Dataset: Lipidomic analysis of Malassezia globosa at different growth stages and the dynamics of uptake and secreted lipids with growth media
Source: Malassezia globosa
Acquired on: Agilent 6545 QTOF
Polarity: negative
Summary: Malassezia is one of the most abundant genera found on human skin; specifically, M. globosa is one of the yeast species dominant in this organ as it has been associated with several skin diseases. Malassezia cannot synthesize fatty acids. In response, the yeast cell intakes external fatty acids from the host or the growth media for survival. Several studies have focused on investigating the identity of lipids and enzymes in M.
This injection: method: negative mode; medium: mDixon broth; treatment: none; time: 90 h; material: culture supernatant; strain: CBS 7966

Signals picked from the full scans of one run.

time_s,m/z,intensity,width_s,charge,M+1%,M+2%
1043,248.025,1.4e3,10,-,-,-
1043,186.956,1.0e3,4,-,-,-
1043,218.013,1.0e3,2,-,-,-
1043,172.830,9.5e2,17,-,-,-
1044,413.309,9.3e2,24,-,-,-
1044,501.306,9.5e2,5,-,-,-
1045,116.928,1.4e3,2,-,-,-
1046,246.064,1.2e3,9,-,-,-
1046,176.020,1.0e3,7,-,-,-
1047,805.985,1.1e3,6,-,-,-
1047,557.333,9.2e2,3,-,-,-
1047,118.996,1.2e3,2,-,-,-
1047,490.314,9.9e2,10,-,-,-
1048,173.008,1.2e3,2,-,-,-
1048,462.313,1.2e3,10,-,-,-
1049,202.998,1.1e3,8,-,-,-
1049,284.269,1.0e3,7,-,-,-
1050,109.041,1.2e3,6,-,-,-
1050,102.005,1.2e3,2,-,-,-
1050,231.014,9.2e2,7,-,-,-
1051,148.008,1.5e3,2,-,-,-
1051,129.002,1.2e3,8,-,-,-
1051,116.921,1.0e3,4,-,-,-
1051,460.315,2.1e3,17,-,-,-
1052,177.016,1.0e3,6,-,-,-
1052,461.330,1.2e3,3,-,-,-
1053,182.988,9.2e2,7,-,-,-
1053,132.013,2.0e3,5,-,-,-
1053,557.370,1.1e3,5,-,-,-
1054,173.010,1.0e3,12,-,-,-
1054,158.976,9.9e2,8,-,-,-
1054,230.014,1.0e3,6,-,-,-
1055,458.321,1.2e3,4,-,-,-
1055,146.012,1.7e3,10,-,-,-
1055,490.319,1.1e3,8,-,-,-
1055,156.014,1.4e3,3,-,-,-
1055,247.023,1.2e3,4,-,-,-
1055,109.041,1.1e3,7,-,-,-
1056,149.005,1.5e3,3,-,-,-
1056,132.867,1.3e3,18,-,-,-
1056,248.970,1.2e3,6,-,-,-
1056,501.313,1.1e3,8,-,-,-
1057,193.011,1.0e3,10,-,-,-
1057,1389.320,1.0e3,5,-,-,-
1057,313.079,1.6e3,5,-,-,-
1057,1391.320,1.3e3,5,1,96,73
1057,220.028,1.1e3,6,-,-,-
1058,111.009,9.4e2,3,-,-,-
1058,239.060,1.7e3,11,-,-,-
1058,168.836,1.1e3,20,-,-,-
1058,428.308,1.0e3,6,-,-,-
1058,1390.320,1.0e3,6,-,-,-
1059,175.874,1.2e3,3,-,-,-
1060,102.005,1.0e3,6,-,-,-
1060,560.330,1.0e3,15,-,-,-
1061,163.003,1.3e3,3,-,-,-
1061,112.007,1.4e3,8,-,-,-
1061,233.030,9.7e2,4,-,-,-
1061,219.029,1.4e3,8,-,-,-
1062,235.023,1.3e3,5,-,-,-
1062,129.003,1.7e3,5,-,-,-
1062,219.010,1.0e3,3,-,-,-
1062,337.207,1.7e3,5,-,-,-
1063,713.623,1.5e3,5,-,-,-
1063,443.351,1.6e3,13,-,-,-
1064,186.007,1.9e3,5,-,-,-
1064,501.305,1.2e3,18,-,-,-
1064,255.234,1.1e3,5,-,-,-
1064,217.014,1.0e3,5,-,-,-
1065,416.326,1.7e3,6,-,-,-
1065,415.321,1.5e3,16,-,-,-
1065,725.645,1.0e3,6,1,57,-
1065,1027.868,9.7e2,11,-,-,-
1065,381.233,9.3e2,8,-,-,-
1065,202.998,2.2e3,1,-,-,-
1065,202.002,1.4e3,3,-,-,-
1065,825.629,1.0e3,4,-,-,-
1066,1176.782,1.0e3,16,-,-,-
1066,457.300,1.4e3,2,-,-,-
1066,161.004,1.2e3,1,-,-,-
1066,730.621,1.1e3,8,-,-,-
1067,187.004,2.4e3,7,-,-,-
1067,1175.779,1.1e3,27,-,-,-
1067,297.154,9.9e2,9,-,-,-
1067,118.996,1.2e3,8,-,-,-
1069,134.865,1.4e3,2,-,-,-
1070,128.998,1.6e3,12,-,-,-
1070,146.012,1.6e3,3,-,-,-
1071,201.022,1.3e3,6,-,-,-
1071,132.867,1.3e3,2,-,-,-
1071,501.322,9.5e2,4,-,-,-
1072,176.020,9.7e2,9,-,-,-
1072,104.021,1.2e3,3,-,-,-
1072,309.175,1.1e3,4,-,-,-
1072,747.618,9.9e2,1,-,-,-
1072,118.000,9.4e2,2,-,-,-
1072,255.233,9.2e2,8,-,-,-
1073,1302.304,1.9e3,4,1,63,72
1073,1301.303,1.4e3,5,-,-,-
1073,529.322,9.2e2,7,-,-,-
